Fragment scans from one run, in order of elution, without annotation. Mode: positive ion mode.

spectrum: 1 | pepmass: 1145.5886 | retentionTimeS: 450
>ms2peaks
116.0747|38
205.1109|33
244.1303|92
245.1092|69
245.1850|37
247.1225|36
295.1678|36
300.1460|38
331.1638|41
342.2385|41
344.1811|40
345.1918|68
392.2138|45
393.2239|33
404.1458|39
407.2073|33
426.1916|53
440.2554|37
441.2506|43
472.2935|39
504.2507|59
532.2894|34
539.2865|78
540.1721|51
544.2720|43
579.2649|36
583.3165|66
600.2267|35
649.3141|43
820.1066|38
891.4678|42
1140.4014|36
1145.5912|1000
$$$$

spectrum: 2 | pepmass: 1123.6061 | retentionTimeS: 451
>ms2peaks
227.1036|124
242.1505|102
244.1299|62
245.1209|154
295.1678|636
296.1716|71
314.1818|109
315.1881|71
344.1837|1000
345.1878|95
392.2165|494
393.2190|202
437.1971|52
454.2454|55
455.2034|63
455.2601|166
456.2632|68
472.2358|429
473.2475|167
511.2910|158
512.2958|119
539.2880|910
540.2851|363
583.3239|652
584.3333|179
585.3334|121
624.3806|145
652.3682|705
653.3743|269
654.3660|77
669.4014|99
780.4318|199
781.4410|145
782.4310|87
926.5072|62
927.5212|71
$$$$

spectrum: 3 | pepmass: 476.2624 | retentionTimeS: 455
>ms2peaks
97.0647|47
99.0430|59
107.0886|149
118.0483|44
119.0870|1000
120.0892|73
122.0996|95
129.0538|82
135.0818|642
136.0820|128
147.0659|156
157.0955|49
159.0792|49
169.0707|46
170.0989|77
171.0620|45
174.1268|46
183.0918|117
184.0815|55
188.0717|73
190.1254|66
193.0963|47
229.1549|95
231.1263|55
237.1034|50
251.0429|99
251.1035|69
258.2829|50
259.1039|50
276.1656|50
292.1190|54
294.1039|65
348.1960|54
387.2086|45
432.2015|99
433.2061|66
$$$$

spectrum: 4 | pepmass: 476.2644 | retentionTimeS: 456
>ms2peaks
107.0869|151
114.0696|62
116.0740|106
119.0870|1000
120.0890|164
121.1053|52
129.1105|43
135.0810|313
136.0814|86
138.0436|43
147.0617|61
147.1128|43
150.1209|42
155.0838|48
163.0324|52
182.0697|42
184.0739|84
188.0756|46
227.1253|45
229.0922|74
229.1472|53
230.0994|46
231.0924|54
247.1017|64
281.1349|46
294.1684|82
300.1751|43
325.1137|43
330.1299|68
343.1234|56
363.1723|75
374.1749|49
402.2104|53
430.1799|43
432.1999|125
434.2104|47
$$$$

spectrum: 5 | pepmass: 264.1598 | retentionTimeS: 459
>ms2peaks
103.0549|101
107.0565|33
115.0615|31
120.0817|1000
121.0868|103
122.0728|45
149.0673|48
160.0769|32
166.0878|129
172.0734|39
203.1119|30
$$$$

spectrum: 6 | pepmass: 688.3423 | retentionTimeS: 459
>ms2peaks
116.0693|84
136.0775|45
147.0778|52
183.1489|1000
184.1478|77
185.0848|42
189.0845|57
211.1434|616
212.1503|90
217.0838|63
227.0991|65
229.1544|243
230.1547|71
232.1214|55
240.1689|48
244.0884|56
244.1329|92
268.0691|405
269.0723|48
271.1274|50
271.2471|50
320.1683|44
326.2085|253
335.1129|76
335.1491|993
336.1502|255
363.1414|719
364.1489|142
365.2081|72
389.1594|49
390.2182|51
398.1355|44
460.2125|96
461.1987|67
493.2505|49
540.2244|46
$$$$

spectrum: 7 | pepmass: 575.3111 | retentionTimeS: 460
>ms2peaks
124.0367|66
166.1227|96
167.0907|64
169.1359|92
170.0614|67
183.1496|76
195.1107|62
211.1418|112
215.1378|1000
216.1446|113
223.1530|88
226.1558|148
244.1015|71
244.1297|78
245.1202|92
251.1027|86
251.1555|96
253.1287|92
254.1494|61
270.1434|205
271.1410|84
298.1381|141
308.1979|129
316.1834|168
326.2107|72
364.2232|79
365.1568|60
365.2186|121
366.2064|62
388.1886|78
391.2331|72
409.2427|168
422.2304|85
509.2185|66
537.2990|93
573.2280|102
$$$$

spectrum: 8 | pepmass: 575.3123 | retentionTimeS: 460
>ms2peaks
116.0720|39
140.0389|40
167.1231|80
185.1294|45
195.0944|53
203.0683|38
211.1470|107
212.0969|55
215.1387|1000
216.1425|126
223.1134|45
226.1191|46
226.1552|48
229.1545|90
244.1356|55
245.1105|39
251.1475|52
253.1193|41
254.1462|96
262.1812|45
270.1435|125
291.1320|43
298.1461|40
299.1461|42
308.1945|86
309.1978|39
313.1516|42
316.1800|48
326.2011|57
391.2256|41
409.2414|60
410.2495|46
509.3053|49
519.2882|64
537.3029|109
538.2947|40
$$$$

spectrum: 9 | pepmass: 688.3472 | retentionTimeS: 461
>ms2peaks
116.0758|133
136.0723|42
152.0587|52
183.1487|619
184.1516|120
187.1098|39
195.1111|47
211.0482|44
211.1442|706
212.1052|64
212.1470|75
215.0804|47
227.1197|56
229.1570|287
230.1226|57
244.1272|85
252.1355|52
268.0690|357
269.0750|94
271.1368|39
283.1421|68
294.1229|38
326.2068|167
335.1485|1000
336.1530|268
363.1052|49
363.1428|596
364.1432|102
365.1523|56
384.2263|42
392.2003|41
411.1841|38
414.1631|39
437.1903|51
460.1863|82
573.2762|52
$$$$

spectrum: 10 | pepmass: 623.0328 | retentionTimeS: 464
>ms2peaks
248.9827|37
287.9476|44
289.9438|66
291.9372|42
311.9490|33
331.9516|104
333.9472|45
351.9586|76
353.9553|57
393.9729|168
413.9770|112
415.9708|130
455.9865|183
457.9817|41
475.9928|191
477.9871|360
478.9861|53
540.0044|878
541.0078|127
558.0158|307
623.0319|1000
$$$$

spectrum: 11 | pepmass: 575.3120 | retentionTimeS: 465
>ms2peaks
157.0596|37
166.0879|37
167.1203|32
169.1309|57
183.1453|61
199.1086|47
211.1441|74
212.1021|35
215.1389|1000
216.1433|167
223.1546|49
226.1544|92
230.1116|57
245.0921|31
251.1489|45
253.1161|41
254.1492|72
264.1417|30
270.1437|156
271.1468|45
298.1411|40
308.1951|128
312.1975|43
316.1859|80
391.2348|71
409.2506|74
519.2864|63
537.3026|124
$$$$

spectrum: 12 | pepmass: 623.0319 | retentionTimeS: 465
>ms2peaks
287.9467|41
289.9424|91
291.9395|46
331.9546|134
333.9487|41
351.9567|80
352.9481|41
353.9546|43
393.9705|182
395.9662|38
413.9749|111
415.9713|151
455.9870|156
457.9843|75
475.9927|175
477.9887|432
478.9920|40
540.0063|1000
541.0076|106
558.0168|343
559.0225|38
623.0322|976
$$$$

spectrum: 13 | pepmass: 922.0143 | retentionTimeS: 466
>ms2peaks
169.0601|55
173.0878|36
174.0384|33
187.1080|42
188.0720|35
189.0824|34
211.1464|44
215.1388|41
217.1214|33
219.8674|33
229.1534|162
230.1133|35
230.1574|33
244.1263|199
245.1176|69
269.0941|34
292.0969|53
296.1211|40
343.1922|39
345.1866|49
346.0911|37
356.1424|54
411.1799|34
431.1461|34
437.1541|34
446.2392|36
454.1721|39
455.2677|33
508.2081|34
573.3688|34
596.3250|37
693.3209|43
820.3059|62
821.2939|36
821.3448|32
922.0111|1000
$$$$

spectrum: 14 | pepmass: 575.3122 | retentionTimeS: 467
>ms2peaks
157.0623|80
167.1196|34
169.1383|36
183.1475|45
185.0564|46
199.1123|32
211.1424|66
212.1077|31
215.1392|1000
216.1440|132
226.1511|105
229.1573|31
230.1087|44
251.1541|33
253.1160|114
254.1494|105
270.1440|220
280.2047|41
294.1795|34
298.1404|52
308.1966|124
309.2040|36
316.1866|73
365.2173|56
391.2311|59
409.2486|86
493.2849|32
509.3051|37
519.2925|42
537.3036|112
541.2878|43
$$$$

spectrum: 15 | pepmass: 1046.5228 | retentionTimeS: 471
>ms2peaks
120.0841|31
127.0848|31
169.0695|40
179.1226|31
184.1080|33
187.1333|30
204.0964|36
213.1619|43
229.1515|36
233.1416|47
244.1321|50
245.1123|92
246.1160|33
252.0781|32
263.1406|36
267.1204|40
286.1339|33
293.1040|31
326.1929|35
341.1908|38
427.2027|33
442.2018|32
530.2580|45
536.2854|32
544.2674|79
547.2235|38
684.3782|36
716.3378|33
716.8459|35
746.8248|30
767.2946|31
917.4754|31
1046.5245|1000
$$$$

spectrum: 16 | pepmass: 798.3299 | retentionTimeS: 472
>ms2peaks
107.0866|16
167.1176|15
183.1467|17
213.0910|16
229.1502|27
230.1117|27
244.1273|51
245.1176|16
290.1501|24
354.1538|18
362.1328|37
372.1485|23
388.1476|16
397.1825|18
398.1421|24
415.1975|16
433.1617|14
441.1782|37
459.1850|342
460.1913|44
485.1659|54
512.2134|17
528.2145|38
539.1884|16
556.1947|36
557.2059|30
568.2221|13
574.2093|160
575.2213|76
596.2349|22
711.3041|43
712.2977|19
780.3116|47
781.3416|14
796.3530|14
798.3286|1000
$$$$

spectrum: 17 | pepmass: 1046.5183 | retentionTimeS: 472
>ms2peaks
101.0691|28
211.1428|24
212.1420|22
229.1029|27
229.1647|34
230.1099|43
244.1279|34
245.1154|75
267.1259|27
268.1280|24
277.0905|29
280.2052|30
292.1074|28
316.1414|23
326.1982|49
335.0620|24
409.1955|24
411.1853|22
416.1049|22
425.1756|23
512.2454|22
530.2492|24
549.2502|49
552.2589|30
553.2092|38
580.2082|23
583.3376|23
604.2037|29
616.2265|23
627.2158|29
653.3687|23
844.2936|28
917.4805|36
918.4884|24
1028.5032|30
1046.5205|1000
$$$$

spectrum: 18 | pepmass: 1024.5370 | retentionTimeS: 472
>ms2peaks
148.0610|78
183.1493|58
245.1101|824
246.1145|102
284.1297|65
295.1655|938
296.1645|122
314.1874|246
326.2165|77
342.1791|219
355.1580|270
356.1415|181
373.1717|383
392.2204|701
393.2185|243
427.2587|135
455.2661|236
456.2555|53
472.3054|82
486.2755|63
511.2904|264
512.2913|90
539.2908|1000
540.2932|355
541.2849|78
583.3234|621
584.3292|310
585.3312|62
652.3743|775
653.3732|279
654.3730|56
780.4254|123
781.4400|98
827.4326|162
828.4298|102
1021.4544|57
$$$$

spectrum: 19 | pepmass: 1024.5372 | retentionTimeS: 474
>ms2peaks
148.0606|48
209.0907|52
242.1515|67
245.1141|464
267.1716|51
295.1657|694
296.1614|62
314.1902|179
342.1797|139
355.1596|183
356.1440|68
358.2108|48
373.1281|37
373.1693|302
392.2189|709
393.2216|118
455.2705|147
456.2641|62
470.2490|42
472.2913|39
486.2685|83
511.2935|295
512.2952|62
539.2858|1000
540.2880|329
541.2934|49
583.3222|435
584.3258|164
624.3994|39
652.3688|535
653.3726|178
654.3754|81
669.3948|38
780.4293|149
781.4110|56
827.4196|60
$$$$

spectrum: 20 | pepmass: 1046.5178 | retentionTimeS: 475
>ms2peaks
120.0805|15
126.0567|23
148.0611|19
229.1628|17
230.1177|33
245.1124|27
256.0872|13
284.1282|15
314.1969|16
344.1799|20
345.1824|14
377.1875|22
386.2583|13
440.2649|16
444.3207|12
459.1321|14
462.2201|13
467.0325|13
485.2091|14
490.2092|13
493.2723|14
530.2495|14
544.1347|13
544.2609|20
545.2850|15
553.2323|16
560.2586|15
568.3000|12
584.3129|13
798.3162|17
849.4248|29
917.4836|22
918.4977|23
919.4735|13
1044.5259|21
1046.5184|1000
$$$$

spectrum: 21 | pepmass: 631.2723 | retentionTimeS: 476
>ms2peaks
111.0553|33
147.0778|47
183.0920|60
184.0784|191
188.0723|36
212.1003|40
217.1310|53
223.0686|41
229.0984|1000
229.1520|47
230.0993|171
231.1062|80
240.1016|37
241.0829|68
244.1267|31
245.1174|33
255.1495|45
258.1097|173
259.1177|80
263.1385|38
276.1218|102
281.1172|37
283.1416|52
328.1571|52
342.1748|37
356.1660|56
437.1375|31
441.1710|37
485.2021|60
631.2781|38
$$$$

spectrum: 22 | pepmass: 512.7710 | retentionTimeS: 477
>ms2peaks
116.0742|205
120.0823|87
130.0485|93
148.0638|181
173.0686|64
188.1433|74
194.0462|98
207.1147|150
209.1255|64
211.1448|76
217.1328|447
223.0869|71
227.1062|167
244.1216|69
245.1160|1000
246.1135|128
251.1016|66
257.1441|95
271.1231|107
283.1309|208
295.1610|196
296.1717|123
298.1325|78
324.1348|66
342.1815|71
355.1648|258
358.2119|111
392.2191|125
427.2717|101
441.2060|64
455.2255|78
455.2662|162
456.2581|135
472.2827|161
486.2697|122
511.2214|87
$$$$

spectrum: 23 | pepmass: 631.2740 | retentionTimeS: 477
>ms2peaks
120.0809|32
130.0653|52
147.0777|77
148.0486|36
159.0912|45
183.0934|38
184.0764|198
187.1104|32
188.0717|64
214.0871|44
223.0695|37
229.0969|1000
229.1505|73
230.1002|168
231.1175|50
241.0849|72
244.1285|35
245.1152|32
255.1533|73
258.1102|235
259.0990|43
266.1542|36
276.1160|75
277.1208|57
283.1349|37
299.0961|31
311.1347|33
356.1588|63
375.1846|42
412.1886|39
485.2014|42
631.2675|39
$$$$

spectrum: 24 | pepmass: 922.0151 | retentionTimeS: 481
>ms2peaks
116.0743|43
197.1271|43
198.0376|35
198.1302|32
212.0994|33
229.1559|100
245.1136|79
246.9828|41
258.1158|31
288.1323|38
294.1315|31
340.1465|33
343.1535|50
344.1873|36
346.0745|31
360.1870|52
375.1873|31
376.1867|35
379.1723|40
389.1352|37
404.1376|33
430.1508|43
441.2438|33
444.1842|33
450.2408|49
470.0601|37
522.1904|37
529.2278|33
544.2781|43
555.2634|33
565.9758|32
568.2808|37
620.2205|31
674.2491|35
920.3459|33
922.0162|1000
$$$$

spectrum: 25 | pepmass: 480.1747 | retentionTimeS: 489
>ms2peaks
98.0930|47
116.0738|43
126.0257|40
141.0323|40
153.1027|39
176.0341|49
190.0974|45
197.1313|42
201.1620|50
207.0992|45
211.1460|94
224.1518|42
229.1651|52
239.1459|53
251.1348|81
254.1849|41
263.1338|43
270.0063|47
270.0394|130
271.1708|60
275.1130|40
294.1765|49
306.1750|44
310.1268|40
321.2566|44
338.1329|41
345.1027|39
351.0827|40
367.0938|1000
368.1021|77
369.0869|93
432.1938|46
433.2070|66
434.1888|44
435.2108|57
480.1795|317
$$$$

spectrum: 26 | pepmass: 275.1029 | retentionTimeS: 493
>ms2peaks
129.0704|116
130.0672|72
144.0430|59
147.0309|63
147.0465|101
156.0815|369
159.0922|181
168.0791|140
169.0931|94
172.0809|77
175.0982|64
180.1225|55
184.0390|59
184.0760|1000
185.0776|177
188.0759|125
193.1278|59
198.0502|138
201.0731|69
202.0868|455
203.0909|113
212.0758|73
219.0946|59
228.1276|95
229.0929|62
240.0706|102
$$$$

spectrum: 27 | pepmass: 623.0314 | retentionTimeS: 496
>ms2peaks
269.9375|46
287.9480|35
289.9432|60
290.0060|32
290.9246|39
291.9368|37
329.9534|36
331.9525|113
333.9483|34
351.9601|65
353.9521|47
373.9617|38
393.9699|198
395.9635|33
413.9751|157
414.9662|39
415.9710|136
455.9868|175
457.9815|58
475.9911|232
477.9875|398
478.9845|57
540.0058|1000
541.0063|112
558.0150|279
623.0317|880
$$$$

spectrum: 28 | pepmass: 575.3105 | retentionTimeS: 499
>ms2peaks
126.0532|73
140.0683|86
183.1483|50
185.0755|68
187.1441|77
189.0831|63
195.0720|52
212.1434|50
215.1385|1000
216.1412|91
223.1509|112
225.0950|77
226.1547|97
229.1534|66
230.1549|53
231.0966|63
236.1392|65
251.1495|198
253.1099|73
263.1455|74
270.1463|76
271.1465|70
307.1835|62
308.1912|130
313.1751|49
326.1978|116
365.2163|49
391.2177|70
391.2392|71
409.2407|112
410.2421|84
426.2228|52
440.2438|55
509.3064|60
537.2902|152
572.2648|77
$$$$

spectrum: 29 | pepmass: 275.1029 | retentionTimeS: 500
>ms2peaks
118.0654|45
118.0858|46
129.0722|52
130.0699|102
132.0358|48
133.0551|44
142.0680|48
147.0415|90
153.0719|52
154.0728|44
154.0939|70
156.0831|306
159.0947|233
159.1529|53
160.0960|47
162.1061|54
168.0785|131
169.1313|45
184.0756|1000
185.0795|138
188.0709|99
194.0634|46
198.0525|131
202.0860|355
203.0905|83
212.0694|77
214.0923|48
257.2664|46
273.1655|73
$$$$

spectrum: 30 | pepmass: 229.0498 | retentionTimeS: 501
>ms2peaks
111.0837|112
117.0647|55
125.0927|58
132.9605|96
140.0573|72
146.0580|67
155.0665|73
174.0835|55
183.0931|1000
184.0943|260
189.1188|73
213.0435|67
$$$$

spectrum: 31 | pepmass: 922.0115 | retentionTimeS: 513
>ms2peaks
120.0816|37
123.0778|37
133.0623|38
142.9471|37
191.0977|42
214.0845|41
240.0228|36
244.1311|42
357.1761|36
406.2607|37
453.9588|41
472.3082|87
473.3054|76
496.2804|42
536.1056|48
544.2872|107
546.3794|36
686.1480|38
874.4495|44
922.0129|1000
$$$$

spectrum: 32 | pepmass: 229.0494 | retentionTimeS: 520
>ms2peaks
114.0957|53
115.0565|101
129.0530|55
142.0701|52
149.0880|64
155.0631|55
156.1066|64
158.0923|51
181.1032|64
183.0577|68
183.0919|1000
184.0904|172
189.1170|69
$$$$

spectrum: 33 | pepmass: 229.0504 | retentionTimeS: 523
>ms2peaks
107.0673|96
111.0753|51
124.0923|46
148.0875|85
154.1571|61
183.0924|1000
184.0945|180
$$$$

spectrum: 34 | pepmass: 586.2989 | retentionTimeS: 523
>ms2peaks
115.9697|525
117.9920|378
132.9911|475
169.1366|508
184.0710|576
196.1736|378
197.1256|429
201.1184|390
215.1365|1000
225.1192|644
226.1478|497
229.1681|475
240.1102|384
245.0964|469
253.1165|418
270.1438|836
272.1587|593
308.2038|542
363.1613|378
397.1987|418
431.1464|407
455.1682|667
541.2756|412
545.2850|429
555.1318|751
583.1926|424
$$$$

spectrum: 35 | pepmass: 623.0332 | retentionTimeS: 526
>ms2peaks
125.9934|43
168.0057|36
204.9739|42
287.9502|54
289.9438|75
290.9309|56
291.9405|36
309.9537|38
329.9607|39
331.9526|124
333.9498|39
351.9589|111
353.9544|57
373.9656|55
393.9698|247
395.9665|40
411.9778|34
413.9755|176
415.9702|162
455.9871|234
457.9815|68
475.9939|252
477.9890|436
478.9962|48
540.0059|1000
541.0085|103
558.0158|362
559.0203|60
623.0328|914
$$$$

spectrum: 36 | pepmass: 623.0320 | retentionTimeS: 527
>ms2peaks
287.9460|35
289.9443|79
291.9420|44
292.9232|38
329.9591|51
331.9539|88
351.9607|81
353.9533|48
373.9673|38
393.9699|224
395.9622|42
413.9769|145
415.9705|102
416.9613|35
455.9872|252
457.9844|67
475.9915|223
477.9904|403
478.9919|50
540.0058|995
541.0093|108
558.0157|326
623.0316|1000
$$$$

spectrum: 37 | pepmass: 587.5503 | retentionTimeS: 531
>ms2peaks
112.0802|46
113.0769|45
159.1147|42
170.0574|82
184.0759|38
185.0973|43
201.1257|58
221.1336|38
226.1591|45
241.1206|37
243.2080|51
253.1236|47
258.0702|55
263.1025|40
273.1265|46
282.0296|37
301.1579|56
303.1509|48
305.1622|36
321.2731|36
361.1421|39
373.2000|37
416.2140|37
558.0220|74
587.5472|1000
$$$$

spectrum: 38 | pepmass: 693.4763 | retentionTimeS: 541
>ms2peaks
148.0567|17
210.2225|15
213.1157|22
222.1178|17
223.2216|15
229.1481|18
245.1136|17
256.1345|14
256.2346|16
266.1100|20
270.0928|16
270.2360|55
326.2833|16
420.7382|15
422.1865|13
423.2055|16
453.2023|16
472.2726|16
504.2055|17
567.1897|17
607.2513|16
647.2887|15
651.2863|14
691.2542|15
691.3795|19
693.4760|1000
$$$$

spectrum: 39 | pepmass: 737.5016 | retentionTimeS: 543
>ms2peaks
155.0880|61
169.0886|50
171.0786|59
184.0761|49
203.0696|43
229.1557|143
230.1202|52
245.1276|82
247.0348|44
247.0697|41
252.1180|42
309.1916|40
339.1882|53
418.2538|42
437.1944|80
452.2644|43
456.1291|44
480.1606|42
491.6549|42
517.1974|41
621.2715|40
676.2957|47
735.2855|60
735.3885|43
737.5027|1000
$$$$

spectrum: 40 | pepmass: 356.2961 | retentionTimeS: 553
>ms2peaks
99.0600|231
101.0419|223
115.0614|208
116.0612|211
119.0535|736
124.0739|231
125.1320|199
131.0880|243
133.0668|1000
137.0656|401
143.0894|202
147.0839|721
149.0648|270
151.0847|350
155.0893|350
167.1302|211
180.1027|487
183.0824|214
183.1483|202
193.1354|279
211.0641|199
225.1486|199
244.1336|205
252.0866|255
255.0457|205
279.2454|252
283.1869|249
295.1854|240
299.0917|202
312.1725|258
338.2174|306
$$$$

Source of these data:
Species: Cutibacterium acnes
MS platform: maXis
Material: culture supernatant XAD16 extract
Medium: BHI liquid medium
Strain: KPA171202
Treatment: monoculture
Method: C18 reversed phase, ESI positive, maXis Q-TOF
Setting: anaerobic culture
Data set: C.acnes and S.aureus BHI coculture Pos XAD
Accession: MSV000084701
